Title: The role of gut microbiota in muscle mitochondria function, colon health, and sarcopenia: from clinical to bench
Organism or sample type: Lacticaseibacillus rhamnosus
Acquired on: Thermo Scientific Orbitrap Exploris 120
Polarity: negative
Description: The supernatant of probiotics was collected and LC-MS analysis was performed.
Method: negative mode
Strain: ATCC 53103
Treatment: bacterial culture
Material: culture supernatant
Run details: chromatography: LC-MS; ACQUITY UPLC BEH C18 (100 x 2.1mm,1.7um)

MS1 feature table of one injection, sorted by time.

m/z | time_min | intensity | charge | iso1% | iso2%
223.0 | 2.82 | 1.2e5 | - | - | -
417.2 | 2.82 | 8.1e4 | - | - | -
345.1 | 2.82 | 6.6e4 | - | - | -
400.1 | 2.84 | 5.6e5 | - | - | -
397.1 | 2.84 | 5.0e5 | - | - | -
334.1 | 2.84 | 3.3e5 | - | - | -
244.1 | 2.84 | 3.1e5 | - | - | -
356.1 | 2.84 | 2.7e5 | - | - | -
413.2 | 2.84 | 2.4e5 | - | - | -
518.3 | 2.84 | 1.1e5 | - | - | -
134.0 | 2.84 | 7.6e4 | - | - | -
331.1 | 2.84 | 5.3e4 | - | - | -
137.0 | 2.84 | 4.6e4 | - | - | -
241.1 | 2.85 | 1.2e6 | - | - | -
264.1 | 2.85 | 9.8e5 | - | - | -
328.2 | 2.85 | 7.6e5 | - | - | -
255.2 | 2.85 | 6.4e5 | - | - | -
525.3 | 2.85 | 3.9e5 | - | - | -
515.3 | 2.85 | 3.8e5 | - | - | -
484.3 | 2.85 | 1.8e5 | - | - | -
512.3 | 2.85 | 1.1e5 | - | - | -
545.3 | 2.85 | 1.1e5 | - | - | -
470.2 | 2.85 | 7.9e4 | - | - | -
389.2 | 2.86 | 1.2e6 | - | - | -
111.0 | 2.86 | 7.0e5 | - | - | -
186.0 | 2.86 | 4.6e5 | - | - | -
364.2 | 2.86 | 2.3e5 | - | - | -
570.1 | 2.86 | 1.7e5 | - | - | -
387.1 | 2.86 | 1.6e5 | - | - | -
431.2 | 2.86 | 6.6e4 | - | - | -
182.0 | 2.86 | 6.1e4 | - | - | -
719.4 | 2.86 | 5.5e4 | - | - | -
74.0 | 2.87 | 9.4e5 | - | - | -
148.0 | 2.87 | 6.7e5 | - | - | -
524.3 | 2.87 | 4.3e5 | - | - | -
451.2 | 2.87 | 4.2e5 | - | - | -
556.1 | 2.87 | 3.8e5 | - | - | -
485.1 | 2.87 | 2.7e5 | - | - | -
281.2 | 2.87 | 1.9e5 | - | - | -
315.2 | 2.87 | 8.8e4 | - | - | -
616.3 | 2.87 | 8.4e4 | - | - | -
313.1 | 2.88 | 9.3e5 | - | - | -
593.2 | 2.88 | 5.7e5 | - | - | -
195.1 | 2.88 | 2.9e5 | - | - | -
488.2 | 2.88 | 2.5e5 | - | - | -
491.2 | 2.88 | 1.0e5 | - | - | -
110.0 | 2.88 | 7.8e4 | - | - | -
539.3 | 2.88 | 7.4e4 | - | - | -
141.0 | 2.89 | 1.0e6 | - | - | -
323.1 | 2.89 | 8.6e5 | - | - | -
287.1 | 2.89 | 4.4e5 | - | - | -
432.2 | 2.89 | 3.2e5 | - | - | -
377.2 | 2.89 | 2.0e5 | - | - | -
92.0 | 2.89 | 3.6e4 | - | - | -
347.1 | 2.90 | 1.1e6 | - | - | -
277.1 | 2.90 | 8.2e5 | - | - | -
322.1 | 2.90 | 4.7e5 | - | - | -
475.2 | 2.90 | 3.9e5 | - | - | -
386.1 | 2.90 | 1.6e5 | - | - | -
380.1 | 2.90 | 1.5e5 | - | - | -
474.3 | 2.90 | 9.9e4 | - | - | -
163.1 | 2.91 | 8.6e5 | - | - | -
352.1 | 2.91 | 5.8e5 | - | - | -
438.2 | 2.91 | 5.4e5 | - | - | -
132.0 | 2.91 | 4.3e5 | - | - | -
283.3 | 2.91 | 4.0e5 | - | - | -
1098.6 | 2.91 | 3.2e5 | 1 | 64 | -
106.0 | 2.91 | 2.4e5 | - | - | -
294.1 | 2.91 | 1.5e5 | - | - | -
382.1 | 2.91 | 1.1e5 | - | - | -
191.1 | 2.92 | 3.8e5 | - | - | -
378.2 | 2.94 | 1.4e6 | - | - | -
527.2 | 2.94 | 1.3e6 | - | - | -
484.3 | 2.94 | 1.3e6 | 1 | 31 | -
316.1 | 2.94 | 1.3e6 | - | - | -
289.2 | 2.94 | 1.3e6 | - | - | -
373.2 | 2.94 | 1.3e6 | 1 | 20 | -
302.1 | 2.94 | 1.3e6 | - | - | -
440.2 | 2.94 | 1.1e6 | - | - | -
581.3 | 2.94 | 1.0e6 | 1 | 34 | -
420.2 | 2.94 | 9.7e5 | - | - | -
166.1 | 2.94 | 9.3e5 | - | - | -
197.1 | 2.94 | 8.9e5 | - | - | -
242.1 | 2.94 | 8.8e5 | - | - | -
324.1 | 2.94 | 8.8e5 | - | - | -
282.1 | 2.94 | 8.6e5 | - | - | -
174.1 | 2.94 | 8.5e5 | - | - | -
413.2 | 2.94 | 8.2e5 | 1 | 24 | -
184.1 | 2.94 | 7.7e5 | - | - | -
396.1 | 2.94 | 6.6e5 | - | - | -
357.1 | 2.94 | 6.1e5 | - | - | -
333.1 | 2.94 | 5.9e5 | - | - | -
256.1 | 2.94 | 4.9e5 | - | - | -
508.3 | 2.94 | 4.9e5 | - | - | -
428.3 | 2.94 | 4.9e5 | - | - | -
423.2 | 2.94 | 4.7e5 | - | - | -
563.3 | 2.94 | 4.4e5 | - | - | -
233.1 | 2.94 | 4.2e5 | - | - | -
457.2 | 2.94 | 4.1e5 | - | - | -
519.3 | 2.94 | 3.9e5 | - | - | -
343.2 | 2.94 | 3.8e5 | - | - | -
403.2 | 2.94 | 3.3e5 | - | - | -
99.0 | 2.94 | 3.2e5 | - | - | -
404.2 | 2.94 | 3.2e5 | - | - | -
190.1 | 2.94 | 3.0e5 | - | - | -
155.1 | 2.94 | 2.9e5 | - | - | -
496.2 | 2.94 | 2.8e5 | - | - | -
419.2 | 2.94 | 2.7e5 | - | - | -
559.3 | 2.94 | 2.5e5 | - | - | -
100.0 | 2.94 | 2.4e5 | - | - | -
459.2 | 2.94 | 2.2e5 | - | - | -
436.2 | 2.94 | 2.0e5 | - | - | -
154.1 | 2.94 | 1.9e5 | - | - | -
185.1 | 2.95 | 1.4e6 | - | - | -
546.2 | 2.95 | 1.1e6 | - | - | -
83.0 | 2.95 | 9.6e5 | - | - | -
208.1 | 2.95 | 8.8e5 | - | - | -
228.1 | 2.95 | 8.3e5 | - | - | -
273.1 | 2.95 | 7.7e5 | - | - | -
281.1 | 2.95 | 6.9e5 | - | - | -
335.1 | 2.95 | 4.6e5 | - | - | -
153.1 | 2.95 | 2.7e5 | - | - | -
458.2 | 2.95 | 2.5e5 | - | - | -
504.2 | 2.95 | 2.4e5 | - | - | -
433.2 | 2.96 | 1.5e6 | - | - | -
230.1 | 2.96 | 1.3e6 | - | - | -
400.2 | 2.96 | 1.2e6 | - | - | -
434.2 | 2.96 | 7.1e5 | - | - | -
466.3 | 2.96 | 6.9e5 | - | - | -
444.2 | 2.96 | 4.8e5 | - | - | -
498.2 | 2.96 | 3.9e5 | - | - | -
473.2 | 2.96 | 2.9e5 | - | - | -
398.1 | 2.96 | 2.8e5 | - | - | -
629.3 | 2.96 | 2.8e5 | - | - | -
311.1 | 2.96 | 1.7e5 | - | - | -
442.2 | 2.96 | 1.6e5 | - | - | -
205.1 | 2.96 | 1.4e5 | - | - | -
674.4 | 2.97 | 1.5e6 | 1 | 42 | -
286.1 | 2.97 | 1.2e6 | - | - | -
471.1 | 2.97 | 1.0e6 | - | - | -
218.1 | 2.97 | 1.0e6 | - | - | -
80.0 | 2.97 | 8.9e5 | - | - | -
364.1 | 2.97 | 7.2e5 | - | - | -
300.1 | 2.97 | 6.8e5 | - | - | -
466.2 | 2.97 | 6.7e5 | - | - | -
320.1 | 2.97 | 5.2e5 | - | - | -
306.1 | 2.97 | 4.5e5 | - | - | -
321.1 | 2.97 | 4.3e5 | - | - | -
492.3 | 2.97 | 3.6e5 | - | - | -
183.0 | 2.97 | 3.6e5 | - | - | -
97.0 | 2.97 | 3.6e5 | - | - | -
234.1 | 2.97 | 2.6e5 | - | - | -
271.1 | 2.98 | 7.8e5 | - | - | -
338.2 | 2.98 | 6.8e5 | - | - | -
454.2 | 2.98 | 4.7e5 | - | - | -
524.3 | 2.98 | 2.3e5 | - | - | -
480.2 | 2.98 | 2.2e5 | - | - | -
690.3 | 2.99 | 1.0e6 | 1 | 35 | -
412.2 | 2.99 | 4.8e5 | - | - | -
732.4 | 2.99 | 3.2e5 | - | - | -
165.0 | 3.00 | 1.1e6 | - | - | -
440.2 | 3.00 | 8.7e5 | - | - | -
254.1 | 3.00 | 7.5e5 | - | - | -
243.1 | 3.00 | 7.4e5 | - | - | -
415.2 | 3.00 | 7.3e5 | - | - | -
464.2 | 3.00 | 6.8e5 | - | - | -
248.1 | 3.00 | 6.7e5 | - | - | -
312.1 | 3.00 | 6.1e5 | - | - | -
430.2 | 3.00 | 4.4e5 | - | - | -
232.1 | 3.00 | 4.2e5 | - | - | -
456.2 | 3.00 | 4.1e5 | - | - | -
511.3 | 3.00 | 3.3e5 | - | - | -
281.2 | 3.00 | 2.0e5 | - | - | -
315.2 | 3.01 | 1.5e6 | - | - | -
247.1 | 3.01 | 1.5e6 | - | - | -
427.2 | 3.01 | 1.5e6 | 1 | 19 | 22
332.1 | 3.01 | 1.3e6 | - | - | -
551.3 | 3.01 | 1.1e6 | 1 | 35 | -
272.1 | 3.01 | 1.1e6 | - | - | -
548.2 | 3.01 | 1.0e6 | - | - | -
531.3 | 3.01 | 6.4e5 | - | - | -
371.2 | 3.01 | 6.2e5 | 1 | 37 | -
399.2 | 3.01 | 6.0e5 | - | - | -
397.1 | 3.01 | 5.8e5 | - | - | -
212.1 | 3.01 | 5.1e5 | - | - | -
348.1 | 3.01 | 5.0e5 | - | - | -
301.2 | 3.01 | 4.7e5 | - | - | -
615.3 | 3.01 | 4.5e5 | - | - | -
251.1 | 3.01 | 4.5e5 | - | - | -
249.1 | 3.01 | 4.2e5 | - | - | -
624.3 | 3.01 | 3.9e5 | - | - | -
533.3 | 3.01 | 2.8e5 | - | - | -
421.2 | 3.01 | 1.6e5 | - | - | -
196.1 | 3.02 | 8.1e5 | - | - | -
672.3 | 3.02 | 7.3e5 | - | - | -
625.4 | 3.02 | 5.0e5 | - | - | -
598.3 | 3.02 | 3.9e5 | - | - | -
446.2 | 3.02 | 3.0e5 | - | - | -
452.2 | 3.04 | 1.3e6 | - | - | -
279.1 | 3.04 | 1.3e6 | - | - | -
